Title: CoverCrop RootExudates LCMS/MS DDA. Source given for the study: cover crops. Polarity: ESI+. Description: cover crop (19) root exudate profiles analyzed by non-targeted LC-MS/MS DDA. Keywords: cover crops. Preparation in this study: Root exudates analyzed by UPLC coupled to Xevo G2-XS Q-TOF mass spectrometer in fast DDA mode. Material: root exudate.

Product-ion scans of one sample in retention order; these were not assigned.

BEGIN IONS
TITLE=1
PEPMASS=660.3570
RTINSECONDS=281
129.0716 5
134.0453 5
158.1194 5
159.1291 8
165.0494 5
171.0899 5
191.1411 9
317.1369 6
321.1201 5
368.2167 5
373.2143 5
383.2143 12
385.2140 8
396.2704 6
407.2271 5
441.2726 7
453.2673 7
477.3041 14
499.5623 6
502.0168 7
502.0786 5
506.1367 5
515.2443 11
540.0528 5
544.2362 5
571.1268 5
587.2131 5
597.1520 6
602.3749 6
607.2443 10
643.3759 4
660.3588 100
END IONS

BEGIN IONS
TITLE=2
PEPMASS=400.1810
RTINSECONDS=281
93.0381 67
109.0556 25
112.1135 42
114.0901 37
117.0706 36
121.0324 96
121.1087 31
130.0592 35
144.0722 34
149.1288 40
161.1064 28
167.0750 45
169.1051 43
175.0318 28
220.1692 25
228.1370 31
229.1114 100
244.1751 54
252.1837 25
253.0259 50
262.1230 30
270.2068 30
285.0944 35
295.0479 37
300.1212 80
300.1349 48
318.1475 36
320.1384 66
326.1211 35
333.0375 27
340.1841 25
354.2209 27
363.1804 35
380.1873 25
382.2268 41
382.2528 42
END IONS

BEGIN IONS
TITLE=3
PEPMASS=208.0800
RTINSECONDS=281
84.9606 100
107.0561 4
153.9862 3
179.0875 3
182.0987 3
190.1729 3
193.0902 34
END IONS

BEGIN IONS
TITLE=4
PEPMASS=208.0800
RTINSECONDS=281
84.9584 100
84.9635 78
91.0520 3
120.9552 4
127.0475 3
133.0692 3
163.0401 7
165.0713 5
178.0708 4
180.0839 3
191.0860 4
192.0818 12
193.0822 20
193.0907 23
193.1000 11
194.0458 7
END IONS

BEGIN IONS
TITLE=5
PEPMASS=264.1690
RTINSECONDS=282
100.0499 47
105.0701 5
106.0675 3
121.0319 3
121.0814 4
134.0982 3
149.0232 100
150.0294 5
159.1319 4
161.0689 7
164.9741 3
166.9680 6
174.0876 4
176.0638 3
182.1201 11
182.1290 40
182.1368 74
183.1161 5
222.9818 5
236.1171 8
237.0987 4
246.1940 4
END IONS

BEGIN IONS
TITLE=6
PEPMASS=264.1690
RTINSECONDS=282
69.0449 4
93.0289 5
100.0527 52
100.0632 10
103.0636 7
109.1082 6
120.0395 4
120.0841 10
121.0291 21
121.0731 5
124.1172 5
125.1058 8
135.0434 4
138.1272 4
139.0625 4
146.1146 10
147.0817 4
149.0220 100
149.0317 17
150.9710 5
152.0541 4
161.0611 4
164.0753 4
168.1056 4
174.1096 6
182.0659 4
182.1275 28
182.1395 22
183.1164 17
183.1447 7
185.1377 4
190.0668 5
207.0649 4
207.1024 5
224.1304 9
249.0847 6
END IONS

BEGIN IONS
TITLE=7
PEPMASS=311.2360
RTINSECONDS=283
81.0695 3
96.0843 3
100.1114 3
107.0868 6
110.1003 4
119.0870 8
131.0778 3
131.0833 3
150.1337 3
159.1159 6
159.1260 4
166.0616 5
166.1606 7
176.1496 5
179.1154 3
186.0905 3
194.1484 42
194.1575 100
194.1924 3
195.1603 9
211.0643 17
212.1671 40
229.1928 10
230.1143 7
248.0742 4
275.2250 5
END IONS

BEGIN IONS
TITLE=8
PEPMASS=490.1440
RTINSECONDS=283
136.0774 4
173.0960 3
224.1281 3
224.1721 4
274.1916 4
301.1082 3
307.1896 6
312.2203 3
319.2213 4
334.7119 3
341.1205 100
341.1383 15
342.1245 8
357.6767 4
360.1512 5
368.1284 6
368.1467 13
369.1402 4
385.2033 4
389.0702 4
392.1931 5
408.8159 4
444.2570 5
454.3382 4
463.1595 7
472.2916 7
481.0064 3
END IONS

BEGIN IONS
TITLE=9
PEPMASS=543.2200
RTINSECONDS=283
118.0944 28
245.2126 21
263.1236 21
265.1584 19
274.1982 12
279.0889 12
284.1304 18
292.1201 17
301.0901 11
301.1258 22
301.1358 15
324.7101 17
349.2514 17
351.1483 14
363.1691 27
364.2284 27
378.1639 11
380.2200 15
395.1707 30
399.0193 14
411.2847 16
416.1821 17
431.1908 100
431.2073 23
432.1888 15
444.4844 12
461.1301 11
480.2712 12
483.7133 14
498.2555 20
500.2530 12
501.2112 17
502.9472 12
521.8641 12
525.3118 12
526.2289 11
END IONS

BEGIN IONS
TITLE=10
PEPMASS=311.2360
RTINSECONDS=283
60.0474 3
81.0759 5
83.0840 4
85.0313 5
85.0719 5
91.0603 4
107.0820 5
109.0713 5
113.0792 4
119.0841 4
130.0122 4
131.0833 4
133.0993 4
141.0771 7
149.0948 7
153.1291 5
153.1543 5
159.1175 7
160.0785 4
166.1198 4
174.1240 4
176.1511 5
177.1329 4
177.1462 4
194.1525 100
194.1638 24
195.1603 4
211.0616 6
211.1823 6
212.1660 58
219.1087 4
229.1935 18
230.1226 27
230.1886 4
238.1271 4
276.1928 4
END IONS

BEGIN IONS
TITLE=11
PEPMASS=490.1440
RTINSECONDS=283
132.0484 4
136.0741 3
141.0183 5
197.0798 4
197.1356 4
229.1498 7
246.0818 6
256.1513 4
269.1477 6
275.1212 8
292.9996 4
310.1976 4
313.1528 4
318.0915 4
341.1078 16
341.1236 100
349.2263 11
351.2304 4
358.2176 4
368.1347 26
369.1418 4
374.0676 4
386.0641 5
398.1663 6
413.2034 4
417.2299 4
430.1816 4
431.1760 6
435.2138 4
444.1115 3
444.2448 5
454.1732 5
454.3141 4
463.2600 5
473.2245 6
474.2447 4
END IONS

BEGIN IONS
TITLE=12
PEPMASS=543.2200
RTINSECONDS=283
126.0585 31
138.0582 25
196.1390 37
232.1736 20
252.1956 36
263.1575 21
283.1161 28
284.1985 24
291.1830 28
299.1827 21
301.1303 100
333.0748 22
335.0941 23
346.1841 24
355.2238 22
355.2493 31
381.3191 28
386.1743 22
395.1685 88
396.1541 20
396.1741 30
396.2746 42
403.1767 26
408.9861 20
410.1655 23
431.1704 45
431.1903 94
431.2098 21
432.1845 32
448.2491 21
450.4359 39
457.1927 22
479.1069 23
481.5582 47
512.7554 32
525.2870 28
END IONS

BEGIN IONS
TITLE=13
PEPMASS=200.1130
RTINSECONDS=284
156.0794 3
157.0889 9
184.1124 100
185.1194 63
186.1240 4
END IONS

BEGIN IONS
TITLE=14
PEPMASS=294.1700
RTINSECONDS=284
69.0453 4
150.0904 3
151.0974 4
151.1063 4
151.1182 3
164.1081 5
171.0959 3
213.1230 8
248.2047 12
276.1969 100
277.2013 8
END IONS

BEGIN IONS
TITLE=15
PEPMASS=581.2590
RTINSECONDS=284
84.0521 39
115.9556 41
116.0744 36
121.0295 55
136.0653 32
184.0812 65
201.1365 32
254.1171 41
263.0575 41
299.1911 32
305.1608 56
308.1397 32
323.1819 56
331.1859 39
333.1840 51
338.7614 35
340.1986 51
345.1744 40
348.6605 44
366.2255 33
366.2408 31
383.2120 36
391.1857 40
392.1510 31
395.2497 32
417.1201 100
428.2566 39
429.1414 37
434.2218 75
442.0897 39
465.1274 39
482.1109 37
506.8421 61
571.7577 40
END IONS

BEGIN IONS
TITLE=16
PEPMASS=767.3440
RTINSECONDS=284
125.0556 4
232.1344 7
264.0674 6
282.1383 5
299.1605 6
305.1264 5
330.2237 6
344.1547 7
371.0804 4
401.0768 5
424.1951 10
494.7340 5
553.1041 7
575.1261 5
579.7921 7
601.2604 5
606.3303 5
609.0753 6
610.0964 5
618.3222 6
620.1671 4
648.9028 12
659.3183 6
680.9329 5
693.6741 6
710.8065 5
710.8729 5
713.8414 7
735.3046 5
736.3607 4
749.8669 6
750.2501 5
750.3328 5
750.3691 7
761.6472 4
767.3415 100
END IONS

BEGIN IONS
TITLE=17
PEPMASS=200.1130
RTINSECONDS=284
154.0674 3
157.0889 10
184.1120 100
185.1193 57
186.1246 3
END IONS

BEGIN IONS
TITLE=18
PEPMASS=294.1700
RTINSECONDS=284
150.0907 3
151.0955 5
151.1030 6
213.1295 6
221.1421 3
276.1963 100
277.2021 13
END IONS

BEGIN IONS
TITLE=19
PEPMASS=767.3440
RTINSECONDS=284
116.0713 6
162.0841 6
245.1189 6
252.1433 7
346.2119 6
389.0985 11
409.0417 7
411.1791 10
423.1529 6
425.1604 10
488.2831 6
521.1332 7
529.2504 12
539.1738 10
556.1494 12
588.3410 7
601.3114 9
628.1320 6
630.7761 11
635.3537 17
636.2811 8
639.2922 7
650.3558 7
651.3893 7
659.3723 7
662.2767 8
684.1350 15
705.3834 9
710.1782 6
726.2909 6
731.3164 6
749.2530 6
757.9053 8
759.3580 11
762.3561 6
767.3477 100
END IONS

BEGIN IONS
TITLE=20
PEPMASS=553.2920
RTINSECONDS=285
112.1182 47
137.0451 40
137.0630 26
139.1133 44
161.1010 32
176.0368 45
180.0642 35
215.1461 28
217.0873 31
230.1139 31
252.1114 27
265.1171 55
270.1842 49
274.1407 27
282.1828 28
294.1091 39
294.1780 27
301.0972 34
315.2452 30
340.2308 34
342.2516 63
359.2125 30
386.2156 36
389.0562 33
396.2583 42
407.7054 28
461.3095 100
482.1605 38
494.7320 28
509.2347 30
518.2438 31
527.7041 43
535.2985 45
535.4002 34
543.7808 27
547.6212 30
END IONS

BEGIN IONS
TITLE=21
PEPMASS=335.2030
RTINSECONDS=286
83.0638 8
83.0976 10
114.1001 18
119.0527 13
135.1272 18
155.0051 8
162.1329 11
166.0388 16
169.9722 10
171.0856 23
172.0946 10
173.1357 9
183.0325 8
187.0751 8
190.0366 17
210.0906 8
211.0813 12
213.1384 9
217.0688 11
222.0721 9
229.0267 11
233.0521 17
236.0812 15
236.0907 9
237.0831 30
244.1685 9
252.0438 11
253.1517 100
253.1696 20
254.1537 56
254.1792 9
261.1096 8
264.1588 11
274.1183 11
318.2018 11
320.2547 15
END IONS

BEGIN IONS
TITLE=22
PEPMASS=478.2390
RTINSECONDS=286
113.0650 8
119.0860 8
135.0330 6
136.0622 100
137.0620 8
152.0581 8
152.0648 20
167.1013 15
209.1337 9
229.1564 9
231.1152 7
237.1424 7
251.0982 9
262.1561 6
267.1117 9
267.1713 6
271.1675 9
284.1424 8
289.0611 7
302.1451 6
309.0497 7
311.2119 7
320.1409 6
327.0548 8
335.2625 6
341.1875 10
362.1344 7
393.2527 6
396.1187 6
421.2388 16
434.1727 6
434.2504 6
447.7082 6
460.2571 20
460.2765 15
461.2452 24
END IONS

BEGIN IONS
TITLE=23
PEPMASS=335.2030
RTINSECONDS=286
97.0700 23
112.1102 53
113.1245 36
125.0729 42
127.0456 24
128.1131 29
135.1100 23
137.9717 26
139.1290 42
145.0953 33
152.1063 29
171.0751 89
172.0832 23
179.0319 23
191.1422 37
191.1609 35
207.1071 23
207.9496 49
220.1248 27
224.0668 48
244.1770 26
247.2282 75
253.1502 72
253.1595 100
254.1223 26
257.1185 34
262.0839 32
266.1675 29
276.1388 42
277.0309 31
277.1394 23
280.0496 23
282.2090 42
299.2115 31
321.2392 52
324.7123 24
END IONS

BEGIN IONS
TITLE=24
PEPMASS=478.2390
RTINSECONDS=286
86.0974 5
89.0657 4
107.0506 5
123.0747 4
135.0797 4
136.0627 100
137.0645 7
148.0444 5
152.0604 10
173.1326 7
210.1385 4
227.0830 6
235.1319 7
240.2076 5
247.1267 4
258.1393 5
263.0569 15
271.1644 9
272.1295 10
273.0564 3
294.7092 7
306.1373 4
316.1537 5
322.6795 4
337.1778 4
342.7474 4
364.2020 5
398.1155 6
417.1819 8
434.2251 4
435.2027 6
460.2396 12
460.2626 7
461.2933 6
462.2087 14
478.2404 31
END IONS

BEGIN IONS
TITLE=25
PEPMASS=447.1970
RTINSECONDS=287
100.1113 44
112.1134 84
135.0267 38
137.0972 46
152.1081 57
178.0837 46
226.1259 38
241.0521 44
242.0846 54
256.1420 41
262.1477 59
272.1546 46
276.0913 49
277.1202 38
279.0608 83
281.1400 44
286.1380 60
298.2049 49
319.1907 92
321.1278 38
321.1713 86
330.1480 46
333.1464 40
334.1694 38
338.1507 38
341.1651 67
348.1628 62
349.1700 100
349.2079 40
363.2648 71
365.2230 79
383.1601 98
385.2519 62
389.7270 70
411.1504 52
420.7336 67
END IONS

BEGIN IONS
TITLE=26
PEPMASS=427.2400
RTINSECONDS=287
114.0971 34
128.0782 25
185.0852 30
186.0679 32
189.0448 22
199.0827 24
210.0951 24
210.1525 34
215.1311 34
227.1775 75
233.1114 23
239.0369 25
241.1176 23
263.0887 33
267.0891 25
285.1897 24
302.0811 35
303.1710 48
307.2109 61
316.0826 31
323.1267 24
331.6686 25
339.8184 25
346.0886 26
346.1328 25
346.1844 34
349.2148 41
365.1490 23
366.1707 23
369.2449 30
382.2328 100
391.1872 25
391.2519 41
410.2523 31
412.2531 31
427.2338 81
END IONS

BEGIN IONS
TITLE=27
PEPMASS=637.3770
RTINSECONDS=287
108.0588 6
134.0519 4
147.0592 7
147.0863 4
175.0702 4
199.0993 5
243.0770 4
250.1422 5
278.0785 5
281.1374 5
308.2429 5
327.1301 4
331.1647 4
365.2111 6
376.1292 4
419.2142 7
457.4197 100
457.4353 50
458.4272 23
465.2395 4
469.2458 4
496.2614 4
510.2073 7
520.8793 6
539.4317 9
540.4285 6
540.4479 6
555.2784 7
557.4619 6
558.0887 5
579.3007 5
603.2845 5
619.3965 12
620.3180 7
620.3872 5
632.0266 6
END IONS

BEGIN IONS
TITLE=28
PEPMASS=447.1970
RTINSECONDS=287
96.0507 65
108.0538 46
121.1069 32
125.0681 68
128.0791 43
151.0796 41
179.1241 37
186.0332 31
223.0589 30
228.1770 32
237.1689 58
278.0911 29
284.0284 31
286.0757 40
289.1700 44
290.0784 28
296.1664 30
298.1900 31
299.1516 46
301.1464 45
317.1209 32
320.2086 40
333.1584 70
339.2625 27
355.2475 42
358.1959 39
359.1981 30
365.0471 27
366.0930 28
387.2317 57
389.1221 29
405.1122 54
412.1803 28
418.2822 55
430.2536 100
438.7029 33
END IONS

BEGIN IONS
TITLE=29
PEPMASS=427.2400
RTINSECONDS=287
74.0239 38
114.0902 64
115.0749 49
126.1261 35
136.0669 40
155.1138 35
168.1058 41
183.0409 34
189.1249 34
219.1503 49
224.0459 50
227.1894 51
229.2423 34
234.1166 40
259.1319 41
263.1856 34
264.2038 67
265.1572 41
265.2393 44
266.2204 34
280.2339 34
303.1736 38
319.1266 52
348.1677 63
351.2112 55
356.2356 34
371.1083 53
373.2465 53
381.1435 36
382.1839 61
391.8292 59
409.2564 46
410.2205 40
410.3090 35
414.1428 69
427.2449 100
END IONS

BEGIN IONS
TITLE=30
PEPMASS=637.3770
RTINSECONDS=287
121.0682 5
158.0977 4
169.0933 5
174.0356 4
266.0964 4
291.2016 4
313.1403 5
327.1422 4
349.0684 3
351.0547 8
355.2844 4
365.2021 3
429.1750 5
453.0417 4
457.4018 5
457.4312 100
458.4234 17
458.4415 20
496.2330 4
497.0814 5
535.2863 3
539.3813 4
539.4225 7
539.4609 4
554.2938 4
555.1063 3
559.4451 4
560.8373 4
571.3365 4
577.1530 4
601.1773 4
619.2976 4
619.3885 14
620.3408 4
632.3027 4
637.3824 16
END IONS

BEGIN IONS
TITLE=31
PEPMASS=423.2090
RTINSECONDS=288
93.0697 32
100.1141 59
110.0727 36
126.1306 41
132.0416 51
165.0982 35
176.0463 37
176.1408 35
185.0949 73
188.0969 44
209.1072 38
218.1546 44
224.9726 32
237.1361 88
242.1771 38
251.1080 42
267.0963 49
269.1187 32
270.1692 42
277.1880 32
285.1964 37
287.1687 72
290.0923 33
301.1263 36
304.0871 69
314.2877 50
318.1837 37
323.1530 46
337.1313 35
341.1477 100
349.0339 40
351.7342 35
369.1726 35
406.2585 94
406.2919 46
410.6797 37
END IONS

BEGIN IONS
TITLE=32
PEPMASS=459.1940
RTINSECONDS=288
69.0742 37
79.0512 34
87.0414 31
107.0914 34
114.0984 76
136.0629 100
151.0725 53
151.1356 45
155.0497 56
212.1021 36
229.1299 31
233.0865 30
255.1092 32
261.0989 31
284.2168 29
286.1246 30
287.8885 30
297.1668 66
311.1136 53
311.1994 69
315.1697 65
327.1097 37
342.1482 33
344.1847 42
378.1368 45
378.2368 32
382.1797 31
397.1237 29
399.7079 45
401.1771 66
401.2250 46
413.1655 75
424.3083 34
441.2661 98
442.2292 67
444.1143 33
END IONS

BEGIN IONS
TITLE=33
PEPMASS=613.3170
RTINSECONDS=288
86.1003 54
109.0790 40
109.1030 40
132.0492 56
137.0290 90
166.0950 90
215.0187 43
219.1073 41
226.1657 86
272.1671 46
283.0903 59
293.0500 54
353.2621 79
367.2997 41
370.2524 41
414.6738 62
428.1779 43
436.7411 62
438.2738 84
451.0978 44
452.1429 76
454.2056 40
463.1545 56
470.1963 52
483.3339 100
483.7249 63
497.2344 40
511.3039 49
553.2125 65
555.1973 41
564.7672 49
578.3817 71
579.3079 56
591.3870 52
591.8161 48
596.2252 76
END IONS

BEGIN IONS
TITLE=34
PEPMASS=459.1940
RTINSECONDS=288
86.0949 50
93.0704 38
114.0924 35
123.0868 53
125.0798 35
127.0809 29
133.0352 35
136.0648 100
138.1039 29
140.0769 40
141.1138 35
152.0688 46
185.1374 33
187.1508 48
203.1057 28
215.1102 52
216.1363 52
217.0542 35
217.1002 30
255.1808 39
263.2110 35
291.1109 29
301.1470 44
312.0966 45
325.2004 32
328.1297 43
329.1861 52
361.1593 34
372.1346 52
384.1334 45
400.2360 36
424.1786 29
442.2345 45
442.2537 60
442.3064 39
443.1140 39
END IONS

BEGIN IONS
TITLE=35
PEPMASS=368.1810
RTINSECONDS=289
61.0387 28
70.0314 24
98.1010 32
112.1123 63
125.0398 41
125.0600 23
135.0823 45
141.9801 26
162.0420 30
163.1087 41
166.0952 63
166.1223 25
167.1238 40
173.1396 37
184.1234 23
191.0920 30
195.0670 25
196.0928 30
203.1762 23
217.1211 24
259.1584 45
264.2007 38
268.1663 23
269.1638 27
274.0880 30
275.1567 23
275.1787 56
276.1993 30
281.1631 38
286.1447 57
315.2075 29
322.2343 26
333.2382 26
350.1620 29
351.1298 27
351.1733 100
END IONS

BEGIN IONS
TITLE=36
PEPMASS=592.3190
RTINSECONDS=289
81.0722 8
174.0337 5
199.1170 5
204.1405 10
208.0824 5
223.1160 8
246.1668 5
247.0869 5
250.1427 13
268.0952 8
268.1174 4
307.1653 5
310.2743 6
365.1089 4
365.1647 5
365.1943 100
366.1975 30
366.2152 20
369.0386 9
370.6544 5
373.9086 6
375.2115 4
420.7082 7
431.2132 6
444.1644 7
478.2527 12
480.1887 4
481.2635 5
482.2457 7
485.7324 5
505.2340 5
506.3265 5
521.1495 5
547.1514 10
576.1553 5
592.3182 32
END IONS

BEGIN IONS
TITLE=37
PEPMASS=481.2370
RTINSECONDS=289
110.0648 38
112.1140 38
123.0800 64
132.0878 40
139.0893 45
146.1591 78
163.0782 73
169.0766 45
182.0719 49
205.1048 78
205.1331 44
215.0783 53
219.1543 100
229.1447 41
238.1090 51
255.0835 40
276.1288 45
311.1535 84
311.1873 71
323.1853 81
330.2125 71
347.2107 45
347.2628 45
348.2752 82
351.1411 62
351.1555 38
364.1928 53
368.0867 45
397.2578 42
401.3099 40
409.2267 47
428.1867 42
445.2426 47
446.1485 42
463.2095 47
463.2776 53
END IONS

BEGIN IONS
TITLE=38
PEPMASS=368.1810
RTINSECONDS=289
95.0836 31
105.0732 33
109.1074 75
111.0825 37
135.0925 34
140.0268 35
141.0728 75
180.0412 33
195.0895 66
196.0993 78
208.1425 30
212.1236 62
221.1048 53
221.1342 36
233.1263 43
251.1424 51
253.1502 64
268.1441 41
269.1326 34
286.1417 96
287.1442 58
292.1642 45
295.0456 56
307.2115 33
308.2160 31
311.1015 49
311.1504 45
324.1033 48
324.1243 49
324.2378 83
341.1397 45
341.2337 36
350.2253 43
351.2169 100
351.2442 65
360.2353 42
END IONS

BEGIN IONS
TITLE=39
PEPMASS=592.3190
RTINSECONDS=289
112.1120 3
121.0344 5
133.0711 3
133.0924 5
188.0426 4
205.1255 4
223.1089 3
235.1191 4
250.1429 6
267.7175 3
273.1853 5
275.1061 4
324.1547 4
328.1141 3
331.1780 4
351.1718 3
365.1936 100
366.1508 3
366.2069 5
376.1827 3
393.1337 4
403.2343 4
423.0071 5
446.1992 5
452.1172 3
478.5602 3
505.2128 4
538.3792 3
553.2362 4
562.3921 3
574.2320 10
574.2963 4
576.3469 5
END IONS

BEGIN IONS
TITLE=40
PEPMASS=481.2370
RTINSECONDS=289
113.0640 23
123.0877 24
123.1111 19
129.1044 19
137.0480 36
140.9993 19
142.0938 42
153.0479 38
162.0993 19
171.1101 28
177.0848 19
199.1418 22
205.1306 34
207.1481 20
239.0596 21
240.0697 50
248.0814 26
249.1514 23
262.1153 19
292.1589 23
302.1267 21
302.1500 23
314.1746 24
327.1052 20
329.1137 27
363.1831 40
395.1257 20
400.1251 27
437.1953 21
463.2560 34
463.2826 37
464.2105 22
464.2708 27
469.3065 24
473.2292 28
481.2318 100
END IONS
